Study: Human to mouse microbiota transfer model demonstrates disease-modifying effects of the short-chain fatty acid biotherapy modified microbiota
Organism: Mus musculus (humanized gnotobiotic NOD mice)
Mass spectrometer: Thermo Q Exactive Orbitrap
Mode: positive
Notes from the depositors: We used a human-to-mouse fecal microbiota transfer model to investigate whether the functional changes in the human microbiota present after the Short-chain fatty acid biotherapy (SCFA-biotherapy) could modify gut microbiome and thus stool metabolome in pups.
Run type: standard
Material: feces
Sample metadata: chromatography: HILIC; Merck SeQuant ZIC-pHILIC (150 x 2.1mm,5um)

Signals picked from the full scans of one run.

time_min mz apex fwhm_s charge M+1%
3.87 175.149 4.7e5 16 - -
3.87 384.164 4.7e5 27 - -
3.87 278.160 4.6e5 20 - -
3.87 237.149 3.7e5 30 - -
3.87 116.053 3.2e5 35 - -
3.87 260.186 3.1e5 33 - -
3.87 88.076 2.4e5 41 - -
3.87 312.217 2.3e5 17 - -
3.87 308.115 2.2e5 8 - -
3.87 599.403 1.5e5 6 - -
3.89 101.060 6.1e5 18 - -
3.89 191.165 5.7e5 14 - -
3.89 121.074 4.2e5 5 - -
3.89 209.118 3.4e5 39 - -
3.89 270.207 2.5e5 32 - -
3.90 309.227 6.5e5 18 - -
3.90 351.134 3.5e5 33 - -
3.90 143.107 3.4e5 20 - -
3.90 316.175 3.3e5 23 - -
3.90 306.119 3.0e5 10 - -
3.90 105.070 2.7e5 30 - -
3.90 87.044 2.5e5 11 - -
3.90 174.055 2.4e5 9 - -
3.92 272.222 5.9e5 17 - -
3.92 376.176 5.5e5 20 - -
3.92 171.102 4.5e5 26 - -
3.92 101.096 4.5e5 15 - -
3.92 121.049 4.4e5 18 - -
3.92 210.113 4.0e5 17 - -
3.92 197.118 3.6e5 38 - -
3.92 228.160 3.5e5 46 - -
3.92 139.112 3.4e5 74 - -
3.92 224.149 3.1e5 9 - -
3.92 192.124 2.6e5 15 - -
3.92 131.086 2.5e5 30 - -
3.92 340.216 2.3e5 11 - -
3.92 179.144 2.1e5 20 - -
3.92 247.111 2.1e5 11 - -
3.92 679.452 2.1e5 38 - -
3.92 291.200 1.7e5 10 - -
3.93 219.139 6.2e5 35 - -
3.93 121.079 5.9e5 12 - -
3.93 186.186 5.3e5 17 - -
3.93 270.103 5.2e5 26 - -
3.93 188.129 5.2e5 23 - -
3.93 224.223 4.9e5 6 - -
3.93 224.163 4.2e5 16 - -
3.93 300.217 3.7e5 27 - -
3.93 111.081 3.6e5 27 - -
3.93 318.218 3.5e5 15 - -
3.93 344.244 3.3e5 27 - -
3.93 109.065 2.8e5 28 - -
3.93 429.167 2.6e5 20 - -
3.93 189.113 2.5e5 29 - -
3.93 345.124 2.4e5 15 - -
3.93 367.129 2.3e5 9 - -
3.95 225.087 6.3e5 12 - -
3.95 326.254 5.1e5 11 - -
3.95 242.212 4.7e5 24 - -
3.95 202.108 4.7e5 10 - -
3.95 267.159 4.4e5 31 - -
3.95 369.145 4.2e5 12 - -
3.95 213.112 4.1e5 26 - -
3.95 200.075 3.5e5 9 - -
3.95 155.071 2.9e5 23 - -
3.95 215.128 2.9e5 56 - -
3.95 276.085 2.7e5 25 - -
3.95 247.166 2.6e5 6 - -
3.95 169.159 2.3e5 6 - -
3.95 113.060 2.2e5 41 - -
3.95 300.201 1.9e5 11 - -
3.96 365.280 6.9e5 22 - -
3.96 258.207 6.7e5 16 - -
3.96 353.150 6.2e5 25 - -
3.96 168.124 3.2e5 12 - -
3.96 539.479 2.9e5 7 - -
3.96 260.150 2.8e5 22 - -
3.96 199.097 2.8e5 34 - -
3.96 127.076 2.4e5 26 - -
3.96 282.205 2.0e5 9 - -
3.98 207.186 6.3e5 15 - -
3.98 243.171 3.5e5 17 - -
3.98 165.091 3.3e5 48 - -
3.98 469.227 3.0e5 6 - -
3.98 201.149 3.0e5 18 - -
3.98 413.172 2.9e5 7 - -
3.98 207.235 2.3e5 13 - -
3.98 190.072 2.3e5 15 - -
3.98 240.100 2.2e5 6 - -
3.98 276.182 2.1e5 16 - -
3.98 180.103 1.6e5 6 - -
4.00 548.204 5.8e5 16 - -
4.00 189.076 4.3e5 12 - -
4.00 352.073 4.2e5 14 - -
4.00 224.209 4.1e5 19 - -
4.00 142.123 3.8e5 44 - -
4.00 218.154 3.3e5 19 - -
4.00 249.147 3.1e5 22 - -
4.00 177.092 2.9e5 34 - -
4.00 221.138 2.5e5 21 - -
4.01 130.087 5.3e5 21 - -
4.01 240.196 4.9e5 25 - -
4.01 184.170 4.3e5 22 - -
4.01 203.128 4.2e5 12 - -
4.01 328.197 2.9e5 20 - -
4.01 268.192 2.9e5 20 - -
4.01 395.124 2.5e5 12 - -
4.01 222.149 2.1e5 12 - -
4.01 308.114 1.4e5 7 - -
4.03 323.140 3.3e5 16 - -
4.03 97.065 2.6e5 35 - -
4.03 149.045 2.3e5 17 - -
4.03 165.128 2.2e5 15 - -
4.03 143.071 2.1e5 14 - -
4.03 414.073 1.8e5 8 - -
4.04 275.118 5.9e5 29 - -
4.04 180.160 4.4e5 12 - -
4.04 325.119 4.0e5 37 - -
4.04 256.118 3.7e5 20 - -
4.04 221.102 2.7e5 18 - -
4.04 170.154 2.5e5 20 - -
4.04 311.165 1.4e5 8 - -
4.06 238.108 5.2e5 19 - -
4.06 149.060 3.8e5 14 - -
4.06 228.123 2.9e5 25 - -
4.06 475.326 2.8e5 35 - -
4.06 392.065 2.3e5 11 - -
4.06 295.212 2.3e5 10 - -
4.06 174.055 2.2e5 23 - -
4.06 151.076 2.2e5 13 - -
4.06 238.129 2.2e5 11 - -
4.06 190.087 2.2e5 27 - -
4.06 295.238 2.1e5 16 - -
4.06 167.144 2.0e5 13 - -
4.06 226.108 2.0e5 15 - -
4.06 661.266 1.9e5 11 - -
4.06 128.949 1.8e5 17 - -
4.07 346.223 4.8e5 16 - -
4.07 328.139 3.8e5 17 - -
4.07 244.155 3.3e5 32 - -
4.07 268.212 3.1e5 21 - -
4.07 138.102 2.6e5 13 - -
4.07 129.070 2.6e5 21 - -
4.07 178.123 2.4e5 20 - -
4.07 230.139 2.1e5 23 - -
4.07 139.076 2.1e5 18 - -
4.07 166.050 1.8e5 7 - -
4.07 215.185 1.4e5 7 - -
4.09 162.055 6.6e5 29 - -
4.09 251.164 4.2e5 45 - -
4.09 281.138 3.2e5 12 - -
4.09 311.314 1.9e5 5 - -
4.09 276.182 1.7e5 9 - -
4.11 252.189 5.2e5 16 - -
4.11 358.244 4.5e5 16 - -
4.11 277.098 4.4e5 20 - -
4.11 166.087 3.6e5 21 - -
4.11 211.097 3.3e5 17 - -
4.11 183.117 3.3e5 15 - -
4.11 173.166 2.2e5 18 - -
4.11 164.136 2.0e5 9 - -
4.11 276.122 1.9e5 13 - -
4.12 169.086 5.4e5 35 - -
4.12 216.124 4.8e5 31 - -
4.12 207.127 3.5e5 7 - -
4.12 147.081 3.3e5 17 - -
4.12 232.155 2.8e5 24 - -
4.12 138.074 2.3e5 7 - -
4.12 99.044 2.0e5 25 - -
4.12 189.128 2.0e5 13 - -
4.12 249.134 1.7e5 8 - -
4.12 316.193 1.5e5 6 - -
4.14 198.149 6.6e5 25 - -
4.14 294.119 5.2e5 12 - -
4.14 564.360 2.0e5 16 - -
4.14 300.202 1.9e5 11 - -
4.15 284.171 3.4e5 16 - -
4.15 266.160 3.2e5 10 - -
4.15 144.139 2.9e5 29 - -
4.15 129.091 2.6e5 25 - -
4.15 285.095 2.4e5 18 - -
4.15 141.128 1.8e5 12 - -
4.15 367.130 1.4e5 7 - -
4.15 205.087 1.3e5 8 - -
4.15 245.175 1.3e5 13 - -
4.17 314.218 6.2e5 15 - -
4.17 309.124 5.5e5 29 - -
4.17 177.076 4.6e5 9 - -
4.17 262.165 3.6e5 38 - -
4.17 157.086 3.2e5 23 - -
4.17 138.102 3.1e5 24 - -
4.17 145.050 3.0e5 10 - -
4.17 181.159 2.4e5 17 - -
4.17 520.335 2.2e5 20 - -
4.17 163.112 2.0e5 13 - -
4.17 302.233 1.7e5 13 - -
4.17 210.150 1.7e5 43 - -
4.17 107.967 1.3e5 7 - -
4.18 115.076 3.0e5 29 - -
4.18 371.328 2.1e5 23 - -
4.18 164.108 1.9e5 20 - -
4.18 283.153 1.7e5 15 - -
4.18 155.070 1.4e5 8 - -
4.18 294.207 1.4e5 11 - -
4.20 115.039 6.0e5 26 - -
4.20 141.091 5.8e5 23 - -
4.20 410.327 2.1e5 23 - -
4.20 163.148 1.8e5 18 - -
4.20 102.128 1.4e5 8 - -
4.21 159.117 3.6e5 24 - -
4.21 356.228 2.1e5 19 - -
4.21 256.060 1.4e5 41 - -
4.21 256.191 1.2e5 8 - -
4.23 315.134 5.4e5 25 1 28
4.23 186.113 4.1e5 20 - -
4.23 217.200 3.5e5 18 - -
4.23 192.160 3.1e5 19 - -
4.23 353.281 1.5e5 15 - -
4.25 502.198 5.2e5 21 1 42
4.25 270.192 5.2e5 11 - -
4.25 131.107 5.0e5 17 - -
4.25 136.076 4.0e5 23 - -
4.25 187.134 3.8e5 19 - -
4.25 180.175 3.6e5 14 - -
4.25 177.128 3.4e5 52 - -
4.25 377.135 2.4e5 16 - -
4.25 107.061 2.2e5 13 - -
4.25 212.129 1.7e5 45 - -
4.25 357.283 1.6e5 39 - -
4.25 237.112 1.6e5 17 - -
4.26 121.080 6.4e5 11 - -
4.26 476.307 3.1e5 19 - -
4.26 204.160 2.1e5 22 - -
4.26 495.290 2.1e5 19 - -
4.26 300.218 1.7e5 5 - -
4.26 142.117 1.6e5 44 - -
4.26 679.573 1.2e5 16 - -
4.28 204.124 4.8e5 25 - -
4.28 194.082 4.7e5 30 - -
4.28 173.137 3.4e5 27 - -
4.28 351.752 2.5e5 15 - -
4.28 125.071 2.2e5 18 - -
4.28 236.092 2.1e5 24 - -
4.28 277.129 2.0e5 14 - -
4.28 323.140 1.6e5 9 - -
4.28 150.055 1.6e5 11 - -
4.28 237.149 1.6e5 11 - -
4.28 168.066 1.2e5 8 - -
4.28 248.186 1.1e5 8 - -
4.29 294.155 6.2e5 9 - -
4.29 400.159 2.6e5 22 - -
4.29 253.165 2.3e5 17 - -
4.29 299.104 1.9e5 16 - -
4.29 198.113 1.4e5 21 - -
4.29 261.122 1.4e5 8 - -
4.31 337.119 4.6e5 33 - -
4.31 187.097 3.0e5 35 - -
4.31 240.144 2.8e5 18 - -
4.31 292.080 1.9e5 18 - -
4.31 125.060 1.7e5 17 - -
4.31 271.153 1.3e5 27 - -
4.31 702.498 1.3e5 17 - -
4.31 193.107 9.5e4 9 - -
4.32 494.286 5.1e5 22 - -
4.32 255.123 3.0e5 14 - -
4.32 283.108 2.8e5 30 - -
4.32 662.251 1.5e5 21 - -
4.32 273.133 1.4e5 12 - -
4.32 339.134 1.2e5 17 - -
4.34 182.155 3.7e5 24 - -
4.34 226.165 2.2e5 17 - -
4.34 392.288 1.8e5 31 - -
4.34 243.160 1.2e5 10 - -
4.34 358.207 1.2e5 10 - -
4.34 121.085 1.1e5 7 - -
4.36 117.091 3.5e5 28 - -
4.36 254.160 2.2e5 22 - -
4.36 298.091 2.0e5 25 - -
4.36 230.248 1.7e5 20 - -
4.36 186.123 1.5e5 28 - -
4.36 682.521 1.4e5 29 - -
4.36 178.079 1.1e5 9 - -
4.37 119.049 1.5e5 37 - -
4.37 276.181 1.3e5 8 - -
4.37 209.102 1.1e5 9 - -
4.39 468.352 5.4e5 21 - -
4.39 191.082 3.5e5 19 - -
4.39 196.097 2.3e5 24 - -
4.39 171.138 1.6e5 23 - -
4.40 209.139 5.1e5 15 - -
4.40 200.129 4.9e5 22 - -
4.40 432.282 3.8e5 16 1 30
4.40 587.406 3.2e5 20 1 42
4.40 122.061 2.3e5 31 - -
4.40 578.269 1.8e5 22 1 61
4.40 315.111 1.8e5 26 - -
4.40 226.108 1.3e5 8 - -
4.40 150.027 1.2e5 9 - -
4.42 121.072 6.7e5 11 - -
4.42 122.097 1.9e5 33 - -
4.42 178.108 1.7e5 13 - -
4.42 155.118 1.4e5 32 - -
4.42 196.134 9.0e4 4 - -
4.43 307.109 3.0e5 46 - -
4.43 210.186 2.3e5 22 - -
4.43 100.112 1.7e5 10 - -
4.43 113.071 1.6e5 34 - -
4.43 139.051 1.4e5 32 - -
4.43 113.096 1.3e5 10 - -
4.45 210.171 5.2e5 21 - -
4.45 268.176 4.5e5 15 - -
4.45 188.165 3.1e5 23 - -
4.45 111.056 1.6e5 24 - -
4.45 445.121 1.4e5 7 - -
4.47 293.129 4.1e5 20 - -
4.47 430.213 2.0e5 26 - -
4.47 246.043 1.5e5 17 - -
4.48 279.113 6.1e5 43 - -
4.48 232.059 4.9e5 26 - -
4.48 314.181 1.9e5 17 - -
4.48 102.128 1.5e5 34 - -
4.48 226.144 1.1e5 8 - -
4.48 160.134 1.1e5 12 - -
4.48 123.044 1.1e5 9 - -
4.48 456.352 1.0e5 11 - -
4.50 250.052 1.0e5 16 - -
4.51 138.074 3.2e5 18 - -
4.51 310.201 1.4e5 25 - -
4.51 111.081 9.3e4 9 - -
4.51 182.082 9.2e4 13 - -
4.53 223.154 2.8e5 17 - -
4.53 179.071 2.5e5 16 - -
4.55 146.118 2.4e5 25 - -
4.55 280.117 1.6e5 27 - -
4.55 340.193 1.6e5 22 - -
4.55 129.091 1.4e5 11 - -
4.55 268.190 1.1e5 5 - -
4.55 194.155 1.1e5 6 - -
4.55 176.079 1.0e5 9 - -
4.55 122.054 9.3e4 9 - -
4.56 218.176 5.3e5 27 - -
4.56 291.113 4.4e5 65 - -
4.56 367.260 2.0e5 17 - -
4.56 139.089 1.6e5 10 - -
4.56 162.930 1.6e5 35 - -
4.58 240.087 6.4e5 21 - -
4.58 197.081 3.2e5 20 - -
4.58 342.266 1.7e5 22 - -
4.58 152.128 1.7e5 16 - -
4.58 268.893 1.5e5 20 - -
4.58 176.063 1.3e5 18 - -
4.58 360.181 1.3e5 21 - -
4.58 103.956 1.2e5 25 - -
4.58 248.186 9.8e4 7 - -
4.58 128.959 9.2e4 16 - -
4.59 219.063 2.3e5 21 - -
4.59 250.892 2.1e5 58 - -
4.59 144.066 1.8e5 15 - -
4.59 370.244 1.3e5 9 - -
4.59 269.129 1.2e5 17 - -
4.59 159.102 1.1e5 9 - -
4.61 138.070 2.8e5 6 - -
4.61 234.185 1.8e5 5 - -
4.61 95.086 1.2e5 6 - -
4.61 122.084 1.0e5 18 - -
4.62 246.074 3.6e5 29 - -
4.62 193.135 1.6e5 43 - -
4.62 252.158 1.2e5 12 - -
4.62 226.905 1.0e5 18 - -
4.64 256.165 1.5e5 24 - -
4.64 192.124 1.3e5 11 - -
4.64 168.066 1.3e5 14 - -
4.64 330.213 1.3e5 12 - -
4.64 110.105 1.1e5 8 - -
4.66 129.957 1.2e5 10 - -
4.66 211.144 1.1e5 6 - -
4.67 158.118 6.2e5 39 - -
4.67 361.176 1.7e5 23 - -
4.67 156.110 1.6e5 16 - -
4.67 114.067 1.4e5 6 - -
4.67 290.885 1.3e5 12 - -
4.67 213.178 1.3e5 7 - -
4.67 138.050 1.2e5 8 - -
4.67 292.116 1.2e5 16 - -
4.67 212.936 1.2e5 24 - -
4.67 213.124 1.2e5 8 - -
4.67 150.027 1.1e5 16 - -
4.67 372.250 9.9e4 12 - -
4.69 91.054 3.3e5 67 - -
4.69 526.884 1.5e5 29 - -
4.69 285.181 1.2e5 11 - -
4.69 125.060 1.1e5 18 - -
4.69 129.102 1.0e5 14 - -
4.69 305.158 9.8e4 8 - -
4.70 190.144 4.6e5 20 - -
4.70 154.058 2.7e5 8 - -
4.70 140.082 2.6e5 8 - -
4.70 464.883 1.3e5 9 - -
4.70 165.055 1.2e5 13 - -
4.70 117.066 1.1e5 6 - -
